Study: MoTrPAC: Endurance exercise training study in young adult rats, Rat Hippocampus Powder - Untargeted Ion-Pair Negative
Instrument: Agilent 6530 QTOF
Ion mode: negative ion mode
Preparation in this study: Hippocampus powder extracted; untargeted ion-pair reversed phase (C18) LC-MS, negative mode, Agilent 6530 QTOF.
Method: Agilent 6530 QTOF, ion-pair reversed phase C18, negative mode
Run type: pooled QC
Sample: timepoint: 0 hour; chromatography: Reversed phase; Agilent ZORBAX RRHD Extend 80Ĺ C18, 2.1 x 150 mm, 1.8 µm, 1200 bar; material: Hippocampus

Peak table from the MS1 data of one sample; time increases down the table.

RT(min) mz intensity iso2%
2.76 216.854 3.0e3 -
2.76 632.953 1.3e3 -
2.76 600.952 1.2e3 -
2.76 698.936 1.2e3 -
2.78 381.009 1.8e3 -
2.78 518.951 1.3e3 -
2.78 440.968 1.2e3 -
2.83 532.923 1.5e3 -
2.84 1038.933 1.7e3 -
3.03 130.945 2.0e3 -
3.04 129.061 1.3e3 -
3.08 504.998 1.6e3 -
3.18 576.935 1.3e3 -
3.19 392.965 1.6e3 -
3.21 556.971 1.7e3 -
3.24 516.956 1.8e3 -
3.24 498.983 1.6e3 -
3.33 159.941 1.6e3 -
3.34 574.943 1.4e3 -
3.36 1037.931 3.9e3 -
3.36 217.003 2.4e3 -
3.36 1051.946 1.5e3 -
3.36 576.937 1.2e3 -
3.44 529.924 1.4e3 -
3.48 118.925 1.2e3 -
3.56 1079.941 1.3e3 -
3.59 700.045 1.7e3 -
3.59 500.082 1.3e3 -
3.61 353.027 1.8e3 -
3.63 366.999 5.4e3 -
3.66 678.064 1.6e3 -
3.66 247.973 1.4e3 -
3.68 99.926 5.6e3 -
3.68 184.972 4.1e3 -
3.68 98.025 1.9e3 -
3.68 478.099 1.8e3 -
3.69 201.981 5.6e3 -
3.69 415.130 1.6e3 -
3.69 181.977 1.3e3 -
3.71 227.961 4.2e3 -
3.71 293.099 1.2e3 -
3.73 216.962 1.7e3 -
3.73 243.976 1.4e3 -
3.74 315.081 4.4e3 -
3.74 346.011 1.9e3 -
3.74 131.916 1.4e3 -
3.76 128.036 4.8e3 -
3.76 100.934 3.2e3 -
3.76 349.019 2.3e3 -
3.81 267.073 1.9e3 -
3.81 347.017 1.2e3 -
3.83 617.100 1.2e3 -
3.84 246.973 3.8e3 -
3.84 368.001 1.7e3 -
3.86 516.047 1.2e3 -
3.89 1037.931 5.4e3 -
3.89 1079.941 3.1e3 -
3.89 1067.046 2.3e3 -
3.89 1051.946 2.2e3 -
3.89 337.062 1.2e3 -
3.91 353.029 1.6e3 -
3.91 369.001 1.4e3 -
3.91 639.079 1.2e3 -
3.93 515.045 2.0e3 -
3.93 522.063 1.5e3 -
3.93 700.045 1.5e3 -
3.93 718.019 1.3e3 48
3.93 540.037 1.2e3 -
3.94 537.027 1.3e3 -
3.94 723.029 1.2e3 -
3.96 1038.933 2.0e3 -
3.98 891.058 1.2e3 -
4.04 216.854 1.8e3 -
4.04 141.017 1.7e3 -
4.04 234.976 1.3e3 -
4.04 117.929 1.3e3 -
4.06 217.003 1.9e3 -
4.06 130.945 1.4e3 -
4.06 474.967 1.2e3 -
4.07 480.984 1.3e3 -
4.09 516.955 1.2e3 -
4.11 118.925 1.6e3 -
4.11 291.988 1.5e3 -
4.11 529.925 1.2e3 -
4.16 199.851 1.7e3 -
4.26 317.981 2.0e3 -
4.26 698.212 1.7e3 -
4.26 601.069 1.4e3 -
4.27 415.123 2.7e3 -
4.27 232.956 1.5e3 -
4.29 144.976 1.5e3 -
4.29 322.983 1.3e3 -
4.29 639.974 1.3e3 -
4.31 125.965 4.1e3 -
4.31 320.988 3.0e3 -
4.31 303.014 1.8e3 -
4.31 287.049 1.5e3 -
4.31 133.924 1.3e3 -
4.32 318.987 2.6e3 -
4.34 100.934 3.3e3 -
4.34 472.999 2.2e3 -
4.34 113.926 1.2e3 -
4.36 622.001 2.0e3 -
4.36 442.069 1.6e3 -
4.46 498.173 2.4e3 -
4.49 1051.945 5.2e3 -
4.49 365.136 2.3e3 -
4.49 1122.960 2.2e3 -
4.49 965.999 1.8e3 -
4.49 1155.973 1.6e3 -
4.49 983.002 1.2e3 -
4.51 1053.029 1.3e3 -
4.52 201.958 1.7e3 -
4.52 216.854 1.7e3 -
4.62 199.851 1.8e3 -
4.64 580.027 1.3e3 -
4.67 404.064 2.2e3 -
4.69 164.072 1.7e3 -
4.69 422.037 1.6e3 -
4.69 427.119 1.5e3 -
4.69 512.984 1.4e3 -
4.69 443.088 1.2e3 -
4.71 442.085 2.2e3 -
4.71 351.133 1.7e3 -
4.71 322.061 1.5e3 -
4.71 337.026 1.4e3 -
4.71 132.923 1.3e3 -
4.72 130.945 2.7e3 -
4.72 338.033 1.3e3 -
4.72 504.039 1.2e3 -
4.74 159.940 1.8e3 -
4.74 419.032 1.2e3 -
4.77 118.925 2.6e3 -
4.81 117.929 1.5e3 -
4.82 392.964 1.2e3 -
4.84 141.017 2.0e3 -
4.86 652.179 1.9e3 -
4.86 660.054 1.7e3 -
4.89 620.138 1.2e3 -
4.89 658.947 1.2e3 -
4.91 645.089 2.5e3 -
4.91 585.072 1.2e3 -
4.92 975.208 4.0e3 -
4.92 997.188 2.6e3 -
4.92 603.042 1.6e3 -
4.92 398.983 1.2e3 -
4.92 600.031 1.2e3 -
4.94 634.153 1.5e3 -
4.96 627.018 1.6e3 -
4.96 102.976 1.4e3 -
4.97 569.103 4.7e3 -
4.97 601.041 1.5e3 -
4.99 134.895 1.3e3 -
5.02 365.919 2.0e3 -
5.06 217.003 2.1e3 -
5.06 474.967 1.3e3 -
5.07 291.989 1.4e3 -
5.11 511.951 1.2e3 -
5.14 234.976 1.8e3 -
5.16 611.927 1.4e3 -
5.19 557.985 1.9e3 -
5.19 529.925 1.8e3 -
5.21 680.896 1.2e3 -
5.22 566.962 1.3e3 -
5.24 544.979 3.2e3 -
5.24 467.035 2.2e3 -
5.24 593.949 1.3e3 -
5.26 543.022 2.1e3 -
5.26 913.095 1.8e3 -
5.26 625.026 1.3e3 -
5.26 580.976 1.2e3 -
5.26 549.039 1.2e3 -
5.27 891.114 3.7e3 -
5.27 531.921 1.3e3 -
5.31 558.990 1.9e3 -
5.36 504.934 1.4e3 -
5.36 236.971 1.3e3 -
5.36 232.975 1.2e3 -
5.37 435.968 1.6e3 -
5.37 779.119 1.4e3 -
5.37 447.922 1.3e3 -
5.37 586.936 1.2e3 -
5.39 333.060 4.8e3 -
5.44 135.030 5.1e3 -
5.44 483.032 1.2e3 -
5.46 241.013 3.0e3 -
5.47 433.039 1.5e3 -
5.49 210.045 1.4e3 -
5.49 648.198 1.2e3 -
5.51 479.913 1.2e3 -
5.54 595.935 4.0e3 -
5.54 449.974 2.9e3 -
5.54 369.008 1.9e3 -
5.54 518.882 1.5e3 -
5.54 444.940 1.4e3 -
5.54 795.994 1.2e3 -
5.54 598.949 1.2e3 -
5.56 447.962 3.1e3 -
5.56 569.067 3.1e3 -
5.56 469.036 2.5e3 -
